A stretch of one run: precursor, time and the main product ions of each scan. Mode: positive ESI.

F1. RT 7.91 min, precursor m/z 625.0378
477.9900 4
540.0059 12
558.0176 4
622.0290 100
623.0319 18

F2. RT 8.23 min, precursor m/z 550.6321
123.1155 3
199.1349 6
550.6285 100

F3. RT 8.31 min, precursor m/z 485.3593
184.8911 9
485.3588 100

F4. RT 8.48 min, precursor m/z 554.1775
73.0463 16
199.1338 20
207.0293 9
223.0644 94
224.0645 16
225.0451 46
266.9975 23
281.0540 25
285.0092 47
286.0084 10
299.0626 47
300.0637 23
301.0642 11
311.2963 8
341.0209 9
355.0712 100
356.0720 22
357.0684 17
371.1013 14
550.6251 24
551.6312 73
552.6357 19

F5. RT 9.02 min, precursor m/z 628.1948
73.0476 10
223.0635 53
224.0635 14
225.0441 19
266.9991 13
267.9987 5
281.0505 21
285.0108 31
299.0612 31
300.0624 7
301.0605 6
341.0194 8
355.0699 100
356.0698 30
357.0670 17
359.0280 17
360.0283 7
371.1013 23
372.1016 8
373.0891 6
429.0922 8
625.0392 7

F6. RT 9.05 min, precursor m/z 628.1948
73.0476 10
149.0440 8
207.0333 7
223.0641 48
224.0670 8
225.0424 19
267.0011 20
281.0509 15
285.0106 37
286.0131 8
299.0626 37
300.0613 15
341.0191 17
355.0704 100
356.0699 34
357.0688 27
359.0271 16
360.0342 7
371.0995 12
373.0833 9
429.0860 7
625.0395 8

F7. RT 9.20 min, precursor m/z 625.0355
477.9892 5
540.0062 12
622.0287 100
623.0311 18

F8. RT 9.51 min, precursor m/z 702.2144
149.0436 8
167.0571 7
223.0629 39
224.0646 7
225.0437 19
266.9999 11
281.0508 16
285.0114 22
297.0836 11
299.0624 39
300.0654 10
341.0174 20
355.0705 100
356.0716 31
357.0678 17
359.0296 33
360.0297 12
371.1011 27
372.1016 7
429.0886 18
431.0854 7
445.1213 7

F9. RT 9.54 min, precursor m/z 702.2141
149.0470 14
223.0636 47
224.0671 12
225.0427 23
267.0039 8
281.0504 17
285.0119 30
299.0635 50
300.0597 10
301.0623 9
341.0168 20
342.0195 9
355.0702 100
356.0721 41
357.0686 22
359.0277 40
360.0309 18
361.0301 11
371.1003 31
372.0999 17
429.0890 29
430.0937 12

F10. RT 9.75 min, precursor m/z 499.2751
184.8888 8
284.8163 9
497.3799 13
499.2737 100

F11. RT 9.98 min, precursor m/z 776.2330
73.0467 8
149.0452 7
167.0546 7
223.0650 26
225.0459 10
281.0522 17
285.0118 19
297.0800 10
299.0626 34
300.0618 9
341.0185 15
355.0706 100
356.0716 38
357.0693 22
359.0283 31
360.0300 8
371.1005 31
372.1009 12
415.0374 7
429.0885 25
430.0889 10
445.1170 10

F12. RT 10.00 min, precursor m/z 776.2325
149.0442 9
223.0638 36
225.0441 13
266.9982 10
281.0501 20
282.0499 8
285.0111 25
297.0807 10
299.0623 35
300.0631 14
341.0175 18
355.0715 100
356.0688 32
357.0678 17
359.0280 35
360.0279 9
361.0270 8
371.1015 34
372.1006 10
373.0867 9
429.0898 21
430.0864 9

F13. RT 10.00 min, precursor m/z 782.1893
147.0652 3
223.0652 4
224.0647 5
225.0598 4
267.0006 4
284.8110 3
285.0060 3
286.0154 3
299.0664 7
300.0625 7
301.0604 4
343.0111 3
355.0715 5
356.0706 6
357.0713 11
358.0699 7
359.0667 4
361.0266 6
372.0978 3
432.0882 4
587.5518 7
782.1874 100

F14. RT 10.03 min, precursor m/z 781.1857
167.0503 6
223.0639 9
281.0529 6
299.0616 14
300.0603 6
303.0082 6
342.0197 6
343.0163 6
355.0706 17
356.0713 27
357.0709 16
358.0667 6
359.0619 8
361.0231 12
372.1035 6
373.0988 10
374.1083 7
429.0985 7
431.0851 9
587.5557 7
779.2008 8
781.1853 100

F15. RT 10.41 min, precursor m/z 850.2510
223.0638 18
239.0957 6
267.0027 6
281.0522 11
285.0119 12
297.0821 9
299.0629 32
300.0643 9
301.0578 6
341.0184 11
355.0703 100
356.0714 36
357.0702 18
359.0290 25
360.0322 6
361.0285 6
371.1012 39
372.1032 15
373.0928 8
429.0892 25
430.0905 10
445.1237 12

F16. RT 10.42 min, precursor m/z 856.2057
149.0462 5
223.0635 11
225.0632 6
285.0080 10
287.0056 6
299.0632 11
300.0640 8
301.0591 6
343.0169 6
355.0697 32
356.0703 23
357.0685 25
358.0665 11
359.0308 11
360.0279 6
361.0276 6
371.1001 5
372.1011 7
373.0997 12
429.0899 7
431.0889 8
856.2074 100

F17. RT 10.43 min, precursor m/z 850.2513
149.0455 9
223.0651 20
225.0423 7
267.0005 7
281.0511 14
285.0107 15
297.0821 9
299.0630 33
300.0623 7
341.0196 15
355.0704 100
356.0703 31
357.0684 19
359.0296 28
360.0298 12
371.1011 36
372.1011 13
373.0955 7
429.0875 23
430.0911 9
431.0861 7
445.1213 10

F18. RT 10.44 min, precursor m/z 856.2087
223.0632 12
224.0622 10
287.0090 8
299.0621 18
300.0639 12
301.0584 9
341.0182 9
355.0709 36
356.0702 32
357.0695 40
358.0710 12
359.0277 12
359.0613 7
360.0315 8
361.0278 15
362.0236 7
371.1056 10
372.1019 8
373.0988 13
431.0880 10
432.0883 7
856.2075 100

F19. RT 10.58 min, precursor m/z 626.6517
190.9013 5
394.9765 7
475.9938 4
477.9894 5
478.9895 6
541.0077 16
542.0095 8
559.0230 4
623.0319 100
624.0338 76
625.0350 11

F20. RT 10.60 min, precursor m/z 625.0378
477.9902 4
540.0068 11
622.0286 100
623.0319 18

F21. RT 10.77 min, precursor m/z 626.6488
190.8991 5
355.0691 7
393.9702 4
456.9923 4
476.9980 6
477.9941 5
478.9893 6
540.0129 5
541.0093 14
542.0027 6
559.0176 5
623.0315 100
624.0338 80
625.0297 5

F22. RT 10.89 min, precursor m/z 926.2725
221.0848 7
223.0629 18
225.0413 12
281.0521 14
285.0089 7
299.0619 32
341.0175 12
355.0703 100
356.0720 35
357.0699 23
358.0692 8
359.0288 27
360.0306 8
371.1005 54
372.1006 19
373.1003 13
415.0357 7
429.0886 40
430.0875 11
431.0875 9
445.1147 13
447.1221 9

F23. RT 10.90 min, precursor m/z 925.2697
149.0443 7
223.0634 19
267.0002 8
281.0523 12
285.0107 14
297.0814 8
299.0625 25
300.0630 8
341.0192 19
355.0700 100
356.0704 40
357.0682 22
359.0282 28
360.0307 9
371.1009 50
372.1008 16
373.0933 9
429.0880 35
430.0896 14
431.0877 10
445.1197 15
922.0173 9

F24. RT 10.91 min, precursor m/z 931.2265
223.0635 7
268.9970 8
299.0695 7
301.0622 12
302.0608 9
355.0685 18
356.0703 23
357.0692 47
358.0674 24
359.0302 7
359.0602 8
360.0264 11
361.0226 15
371.0996 14
373.1003 19
429.0913 8
430.0876 13
431.0837 18
432.0902 15
447.1229 8
929.2213 100
931.2264 80

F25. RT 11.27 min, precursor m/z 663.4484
190.9044 4
311.2973 8
383.1464 7
439.2033 22
440.2081 7
495.2672 100
496.2706 28
497.2689 6
551.3294 64
552.3331 17
607.3878 29
608.3968 17
663.4559 15

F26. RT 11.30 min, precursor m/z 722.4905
495.2654 9
551.3311 10
552.3314 4
607.3937 7
663.4548 7
685.4356 100
686.4391 30

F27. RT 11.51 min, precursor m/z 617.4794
393.9741 8
413.9776 5
455.9836 5
475.9911 7
477.9891 10
540.0056 35
558.0111 11
559.5171 100
560.5205 30
561.5262 8
615.5754 8

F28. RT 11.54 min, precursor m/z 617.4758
331.9529 5
351.9595 4
393.9711 8
413.9782 8
415.9724 5
455.9865 7
475.9976 8
477.9861 11
540.0079 38
558.0170 10
559.5172 100
560.5206 32
561.5268 6
615.5793 8

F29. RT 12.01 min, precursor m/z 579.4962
80.9483 8
90.9767 9
158.9659 7
196.0029 5
216.9219 9
437.1915 5
576.4039 8
577.3696 9
579.4940 100

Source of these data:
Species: Acinonyx jubatus
Instrument: maXis
Study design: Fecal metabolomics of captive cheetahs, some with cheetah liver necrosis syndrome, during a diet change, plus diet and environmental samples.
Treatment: Special Beef diet
Health: unhealthy (liver necrosis syndrome or other condition)
Material: feces
Project: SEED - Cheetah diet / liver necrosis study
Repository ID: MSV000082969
